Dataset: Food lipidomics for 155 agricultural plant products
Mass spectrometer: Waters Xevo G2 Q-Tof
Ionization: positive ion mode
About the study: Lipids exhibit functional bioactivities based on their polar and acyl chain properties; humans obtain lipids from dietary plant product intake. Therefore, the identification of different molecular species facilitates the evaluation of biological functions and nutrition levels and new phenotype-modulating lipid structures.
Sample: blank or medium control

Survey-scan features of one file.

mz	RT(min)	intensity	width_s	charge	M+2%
209.079	9.35	2.5e2	4	-	-
904.856	9.35	1.8e2	3	-	-
153.095	9.35	1.4e2	2	-	-
904.801	9.35	1.4e2	3	-	-
241.203	9.35	3.6e2	8	-	-
234.052	9.35	1.2e2	3	-	-
183.150	9.36	1.7e2	3	-	-
156.116	9.37	2.1e2	2	-	-
866.824	9.37	1.9e2	2	1	-
188.203	9.37	1.2e2	4	-	-
338.344	9.38	3.3e2	2	-	-
169.135	9.38	2.5e2	4	-	-
131.034	9.38	2.0e2	2	-	-
167.040	9.38	2.2e2	2	-	-
205.087	9.38	1.3e2	3	-	-
157.138	9.39	1.9e2	2	-	-
207.160	9.39	2.4e2	3	-	-
327.073	9.39	1.8e2	1	-	-
169.140	9.39	1.7e2	2	-	-
449.322	9.40	1.3e2	2	-	-
156.112	9.40	1.5e2	3	-	-
215.029	9.41	2.6e2	2	-	-
251.124	9.41	2.3e2	1	-	-
158.155	9.41	1.4e2	3	-	-
171.109	9.42	1.9e2	2	-	-
413.272	9.42	1.8e2	3	-	-
265.152	9.42	1.5e2	3	-	-
169.136	9.43	2.7e2	3	-	-
156.118	9.43	1.8e2	7	-	-
118.090	9.43	1.3e2	2	-	-
714.510	9.43	1.9e2	4	-	-
199.175	9.44	3.8e2	6	-	-
157.094	9.44	3.1e2	3	-	-
279.158	9.45	4.4e2	3	-	-
197.001	9.45	2.1e2	2	-	-
188.202	9.45	1.4e2	3	-	-
393.298	9.45	1.2e2	2	-	-
130.050	9.46	1.5e2	3	-	-
125.110	9.47	1.3e2	2	-	-
279.164	9.48	4.3e2	3	-	-
198.164	9.48	1.8e2	3	-	-
251.131	9.48	1.7e2	2	-	-
129.100	9.48	4.1e2	1	-	-
167.045	9.48	2.5e2	2	-	-
155.111	9.48	2.2e2	2	-	-
153.128	9.49	1.9e2	2	-	-
688.499	9.49	1.6e2	2	-	-
279.157	9.49	2.4e2	2	-	-
171.141	9.50	3.3e2	2	-	-
265.136	9.50	3.0e2	1	-	-
169.139	9.50	2.1e2	2	-	-
690.512	9.50	2.0e2	3	-	-
241.206	9.50	4.4e2	1	-	-
191.072	9.50	1.7e2	5	-	-
714.521	9.50	1.3e2	2	-	-
130.054	9.51	2.0e2	2	-	-
449.347	9.51	1.3e2	2	-	-
150.027	9.51	2.8e2	2	-	-
265.149	9.51	2.0e2	1	-	-
141.000	9.51	1.4e2	2	-	-
151.128	9.51	1.2e2	3	-	-
169.130	9.52	4.3e2	2	-	-
139.125	9.52	2.2e2	4	-	-
251.128	9.52	1.5e2	2	-	-
871.567	9.53	1.7e2	3	-	-
158.153	9.53	1.2e2	1	-	-
169.087	9.53	3.8e2	2	-	-
207.160	9.53	3.4e2	4	-	-
279.166	9.54	4.4e2	1	-	-
690.498	9.55	4.7e2	1	-	-
413.271	9.55	3.1e2	4	-	-
156.119	9.55	1.8e2	3	-	-
251.197	9.55	1.4e2	2	-	-
199.165	9.55	2.6e2	1	-	-
237.106	9.56	1.3e2	2	-	-
392.290	9.56	5.4e2	2	-	-
209.082	9.56	4.2e2	2	-	-
271.277	9.56	3.6e2	2	-	-
156.116	9.56	2.0e2	2	-	-
131.111	9.56	1.3e2	2	-	-
342.273	9.57	2.2e2	2	-	-
139.125	9.57	5.3e2	1	-	-
1367.416	9.57	1.4e2	2	-	-
371.319	9.57	2.2e2	2	-	-
207.155	9.57	1.4e2	3	-	-
142.941	9.57	1.3e2	3	-	-
158.162	9.58	2.0e2	2	-	-
219.185	9.58	1.9e2	2	-	-
157.135	9.58	1.3e2	4	-	-
130.048	9.59	5.0e2	2	-	-
427.372	9.59	2.5e2	2	-	-
173.087	9.59	1.3e2	2	-	-
199.175	9.60	3.8e2	2	-	-
413.252	9.60	1.7e2	4	-	-
369.125	9.60	1.4e2	2	-	-
171.137	9.60	2.1e2	4	-	-
188.199	9.60	1.9e2	1	-	-
209.088	9.61	2.3e2	3	-	-
219.173	9.61	1.5e2	3	-	-
199.167	9.62	3.6e2	2	-	-
690.506	9.62	2.5e2	2	-	-
419.318	9.62	2.2e2	3	-	-
131.037	9.62	1.8e2	1	-	-
234.058	9.63	2.5e2	2	-	-
274.277	9.63	1.7e2	2	-	-
209.156	9.63	2.1e2	2	-	-
179.106	9.63	1.5e2	2	-	-
241.208	9.64	3.8e2	4	-	-
139.128	9.64	1.7e2	4	-	-
211.136	9.64	1.7e2	1	-	-
139.056	9.66	1.2e2	5	-	-
190.951	9.66	5.2e2	2	-	-
207.158	9.66	1.8e2	2	-	-
169.141	9.66	1.5e2	4	-	-
169.084	9.66	1.4e2	3	-	-
241.203	9.67	3.2e2	2	-	-
880.818	9.67	1.5e2	3	-	-
241.215	9.67	2.1e2	1	-	-
229.147	9.67	1.9e2	2	-	-
171.131	9.67	1.3e2	4	-	-
339.341	9.68	1.8e2	2	-	-
129.106	9.68	3.2e2	2	-	-
171.152	9.69	3.3e2	2	-	-
130.057	9.69	3.1e2	2	-	-
199.001	9.69	3.7e2	2	-	-
338.344	9.69	4.8e2	2	-	-
171.155	9.69	2.3e2	3	-	-
241.200	9.70	2.9e2	2	-	-
171.142	9.70	2.0e2	1	-	-
152.085	9.71	1.3e2	2	-	-
191.071	9.71	1.4e2	2	-	-
413.268	9.72	3.2e2	7	-	-
207.168	9.72	3.1e2	2	-	-
125.109	9.72	1.4e2	3	-	-
209.087	9.72	2.7e2	2	-	-
419.305	9.72	1.3e2	4	-	-
129.070	9.72	1.2e2	1	-	-
157.128	9.73	1.2e2	2	-	-
450.357	9.74	2.3e2	2	-	-
199.172	9.74	1.9e2	3	-	-
279.095	9.74	2.2e2	2	-	-
427.372	9.75	3.3e2	3	-	-
131.108	9.75	1.6e2	2	-	-
111.095	9.75	1.3e2	4	-	-
209.086	9.75	2.6e2	1	-	-
198.160	9.75	2.6e2	1	-	-
279.161	9.76	4.5e2	5	-	-
219.181	9.76	3.1e2	2	-	-
234.057	9.76	1.9e2	2	-	-
195.127	9.76	1.4e2	3	-	-
241.205	9.76	4.6e2	1	-	-
427.393	9.76	1.7e2	2	-	-
371.313	9.76	1.4e2	2	-	-
690.495	9.77	2.9e2	2	-	-
413.261	9.77	1.7e2	2	-	-
449.335	9.77	1.4e2	2	-	-
906.834	9.77	1.2e2	2	-	-
716.507	9.78	2.3e2	1	-	-
195.120	9.78	1.4e2	3	-	-
151.123	9.78	1.5e2	2	-	-
188.964	9.79	4.7e2	4	-	-
235.176	9.79	1.6e2	2	-	-
207.160	9.80	2.8e2	6	-	-
279.100	9.80	2.8e2	2	-	-
131.107	9.80	1.4e2	2	-	-
125.111	9.80	1.3e2	3	-	-
280.160	9.81	1.4e2	3	-	-
207.156	9.82	3.0e2	3	-	-
137.107	9.82	3.0e2	2	-	-
191.074	9.82	2.4e2	3	-	-
139.128	9.82	2.3e2	3	-	-
419.318	9.82	1.9e2	2	-	-
327.082	9.82	1.3e2	2	-	-
209.078	9.83	5.2e2	2	-	-
716.525	9.83	1.3e2	2	-	-
300.290	9.83	1.7e2	2	-	-
279.165	9.83	3.4e2	2	-	-
129.098	9.84	1.7e2	2	-	-
714.501	9.84	2.7e2	2	-	-
199.167	9.85	1.9e2	2	-	-
188.206	9.85	1.6e2	2	-	-
691.506	9.85	1.8e2	2	-	-
138.066	9.86	1.2e2	3	-	-
279.159	9.86	3.9e2	2	-	-
413.266	9.86	2.7e2	5	-	-
169.138	9.86	2.1e2	3	-	-
183.148	9.86	1.9e2	1	-	-
450.358	9.86	1.8e2	3	-	-
169.085	9.86	1.7e2	2	-	-
427.394	9.86	4.9e2	2	-	-
279.100	9.86	2.6e2	2	-	-
688.484	9.87	1.2e2	3	-	-
163.130	9.87	1.3e2	2	-	-
199.170	9.88	2.6e2	3	-	-
207.155	9.88	1.7e2	1	-	-
209.077	9.89	3.7e2	2	-	-
183.143	9.89	2.3e2	2	-	-
157.126	9.89	2.1e2	3	-	-
339.346	9.89	1.6e2	2	-	-
279.154	9.89	4.7e2	5	-	-
690.512	9.89	1.9e2	2	-	-
171.153	9.90	2.9e2	3	-	-
188.203	9.90	2.1e2	2	-	-
1440.466	9.90	1.6e2	2	-	-
156.114	9.90	1.5e2	1	-	-
195.118	9.90	2.5e2	1	-	-
169.087	9.90	1.7e2	2	-	-
243.016	9.91	1.6e2	4	-	-
279.095	9.92	1.9e2	4	-	-
413.274	9.92	1.5e2	2	-	-
690.528	9.92	1.2e2	2	-	-
198.163	9.93	3.6e2	3	-	-
715.517	9.93	2.3e2	3	-	-
129.101	9.93	3.7e2	2	-	-
297.086	9.93	1.5e2	2	-	-
228.195	9.94	2.4e2	2	-	-
130.051	9.94	1.8e2	4	-	-
279.159	9.95	4.4e2	3	-	-
106.904	9.95	1.2e2	1	-	-
195.124	9.95	2.0e2	2	-	-
207.167	9.96	2.3e2	2	-	-
237.105	9.96	1.2e2	2	-	-
198.161	9.97	2.7e2	1	-	-
131.039	9.98	1.7e2	2	-	-
158.154	9.98	1.2e2	3	-	-
199.169	9.98	3.1e2	6	-	-
198.158	9.99	1.2e2	2	-	-
251.132	10.00	2.5e2	2	-	-
139.124	10.01	3.4e2	2	-	-
251.170	10.01	1.5e2	2	-	-
239.165	10.01	1.2e2	2	-	-
413.267	10.01	1.8e2	3	-	-
279.161	10.01	5.3e2	2	-	-
139.051	10.01	1.4e2	4	-	-
169.084	10.02	2.5e2	1	-	-
427.389	10.02	1.8e2	2	-	-
198.163	10.02	1.7e2	2	-	-
111.093	10.02	1.3e2	2	-	-
265.140	10.02	1.9e2	1	-	-
156.111	10.03	2.1e2	1	-	-
199.174	10.03	3.8e2	2	-	-
279.157	10.04	4.1e2	2	-	-
171.148	10.04	3.2e2	2	-	-
450.359	10.04	1.3e2	2	-	-
413.262	10.05	3.4e2	2	-	-
171.132	10.05	2.0e2	2	-	-
690.521	10.06	2.1e2	2	-	-
371.318	10.06	2.0e2	2	-	-
171.151	10.07	5.3e2	3	-	-
419.318	10.07	2.2e2	1	-	-
371.106	10.07	1.3e2	2	-	-
219.181	10.08	1.6e2	3	-	-
169.134	10.08	4.2e2	2	-	-
427.381	10.09	3.8e2	2	-	-
156.118	10.09	1.8e2	3	-	-
141.092	10.09	2.1e2	2	-	-
191.070	10.10	2.6e2	3	-	-
183.100	10.10	2.5e2	2	-	-
157.134	10.10	1.3e2	4	-	-
169.095	10.10	3.3e2	1	-	-
169.138	10.10	1.9e2	2	-	-
188.204	10.10	1.6e2	3	-	-
158.152	10.11	1.4e2	2	-	-
234.057	10.11	1.2e2	2	-	-
223.063	10.11	1.3e2	2	-	-
241.176	10.11	1.2e2	2	-	-
413.269	10.12	4.0e2	2	-	-
191.066	10.12	2.1e2	1	-	-
280.158	10.12	1.6e2	2	-	-
338.336	10.12	3.2e2	3	-	-
171.136	10.12	1.8e2	1	-	-
118.088	10.12	1.2e2	5	-	-
279.163	10.13	4.6e2	4	-	-
170.123	10.13	4.5e2	2	-	-
130.051	10.13	2.6e2	2	-	-
142.940	10.13	1.6e2	2	-	-
139.121	10.13	1.9e2	2	-	-
392.294	10.13	4.9e2	2	-	-
171.156	10.14	2.5e2	1	-	-
279.099	10.14	1.6e2	4	-	-
342.266	10.14	1.4e2	2	-	-
228.201	10.14	1.2e2	2	-	-
183.151	10.15	1.5e2	1	-	-
207.158	10.16	3.6e2	2	-	-
169.137	10.16	2.5e2	2	-	-
909.871	10.16	1.5e2	2	-	-
153.128	10.16	1.3e2	3	-	-
184.147	10.18	2.3e2	2	-	-
171.103	10.18	3.7e2	2	-	-
427.372	10.18	2.8e2	5	-	-
130.051	10.19	4.9e2	1	-	-
209.083	10.19	2.6e2	3	-	-
209.078	10.19	2.5e2	3	-	-
909.856	10.19	2.4e2	2	-	-
171.147	10.20	5.2e2	2	-	-
169.126	10.20	1.4e2	4	-	-
139.125	10.20	2.0e2	3	-	-
207.161	10.21	3.4e2	4	-	-
152.082	10.21	2.3e2	2	-	-
251.129	10.21	2.5e2	2	-	-
199.167	10.21	3.0e2	5	-	-
251.190	10.21	1.2e2	2	-	-
187.127	10.22	1.6e2	3	-	-
279.162	10.22	2.7e2	2	-	-
239.157	10.22	1.2e2	2	-	-
153.092	10.23	1.5e2	2	-	-
158.159	10.23	1.5e2	4	-	-
167.111	10.24	2.5e2	2	-	-
419.317	10.24	2.4e2	2	-	-
209.079	10.24	2.0e2	2	-	-
183.148	10.24	2.0e2	5	-	-
169.135	10.24	2.4e2	4	-	-
150.025	10.24	2.0e2	2	-	-
111.093	10.24	1.3e2	4	-	-
188.202	10.24	1.2e2	2	-	-
207.156	10.24	2.4e2	2	-	-
960.896	10.25	2.9e2	2	-	-
129.104	10.25	2.7e2	3	-	-
171.149	10.25	5.2e2	2	-	-
199.181	10.25	1.6e2	2	-	-
934.866	10.25	1.4e2	3	-	-
198.165	10.26	2.3e2	2	-	-
413.273	10.26	2.0e2	2	-	-
237.108	10.26	1.5e2	3	-	-
225.113	10.26	1.3e2	4	-	-
158.153	10.27	1.9e2	2	-	-
251.183	10.27	1.8e2	3	-	-
427.363	10.27	1.8e2	3	-	-
279.080	10.27	1.2e2	2	-	-
199.168	10.27	3.1e2	1	-	-
545.358	10.27	1.2e2	3	-	-
209.083	10.28	2.3e2	3	-	-
207.164	10.28	2.5e2	2	-	-
690.510	10.28	1.6e2	2	-	-
169.140	10.28	1.3e2	3	-	-
151.098	10.29	3.0e2	2	-	-
271.274	10.29	1.6e2	1	-	-
167.033	10.30	5.5e2	2	-	-
207.159	10.30	2.6e2	4	-	-
419.326	10.30	1.6e2	2	-	-
139.127	10.30	2.6e2	4	-	-
371.313	10.30	2.1e2	2	-	-
158.155	10.31	1.2e2	4	-	-
199.177	10.32	3.3e2	2	-	-
129.108	10.32	2.2e2	2	-	-
191.072	10.33	3.7e2	1	-	-
274.274	10.33	1.7e2	2	-	-
150.024	10.33	1.4e2	2	-	-
392.277	10.33	4.9e2	2	-	-
129.102	10.33	4.8e2	3	-	-
504.318	10.33	1.5e2	2	-	-
199.168	10.34	3.2e2	1	-	-
338.352	10.34	2.4e2	2	-	-
139.127	10.34	2.8e2	1	-	-
195.122	10.34	2.2e2	3	-	-
338.339	10.35	3.3e2	3	-	-
153.131	10.35	2.2e2	1	-	-
239.144	10.35	1.8e2	2	-	-
157.130	10.35	1.6e2	2	-	-
111.092	10.35	1.5e2	1	-	-
167.107	10.36	1.7e2	3	-	-
139.049	10.36	1.3e2	3	-	-
241.207	10.37	2.6e2	2	-	-
171.132	10.37	2.0e2	4	-	-
279.091	10.37	1.4e2	2	-	-
265.142	10.37	1.2e2	1	-	-
190.950	10.37	2.7e2	2	-	-
413.266	10.37	2.2e2	1	-	-
198.159	10.38	2.1e2	5	-	-
169.134	10.38	1.7e2	3	-	-
171.153	10.39	3.9e2	3	-	-
171.107	10.39	1.7e2	2	-	-
271.275	10.39	1.2e2	3	-	-
690.507	10.40	3.0e2	2	-	-
371.110	10.40	1.2e2	3	-	-
157.128	10.40	2.3e2	2	-	-
118.084	10.40	3.7e2	3	-	-
155.110	10.40	1.7e2	2	-	-
157.137	10.40	1.6e2	2	-	-
949.919	10.40	1.2e2	1	-	-
241.202	10.41	3.2e2	5	-	-
207.157	10.41	2.4e2	2	-	-
279.159	10.42	5.3e2	3	-	-
152.081	10.42	3.0e2	2	-	-
169.134	10.42	2.6e2	3	-	-
209.082	10.42	4.7e2	3	-	-
142.941	10.42	2.3e2	2	-	-
427.368	10.43	3.1e2	2	-	-
130.050	10.43	2.5e2	2	-	-
427.390	10.43	2.1e2	2	-	-
156.113	10.43	1.9e2	4	-	-
177.057	10.43	1.2e2	2	-	-
167.037	10.43	4.7e2	2	-	-
158.154	10.43	1.5e2	1	-	-
199.001	10.44	1.2e2	3	-	-
188.205	10.44	1.2e2	3	-	-
139.125	10.46	1.9e2	1	-	-
691.521	10.46	1.3e2	3	-	-
338.346	10.46	3.2e2	3	-	-
427.382	10.46	2.9e2	3	-	-
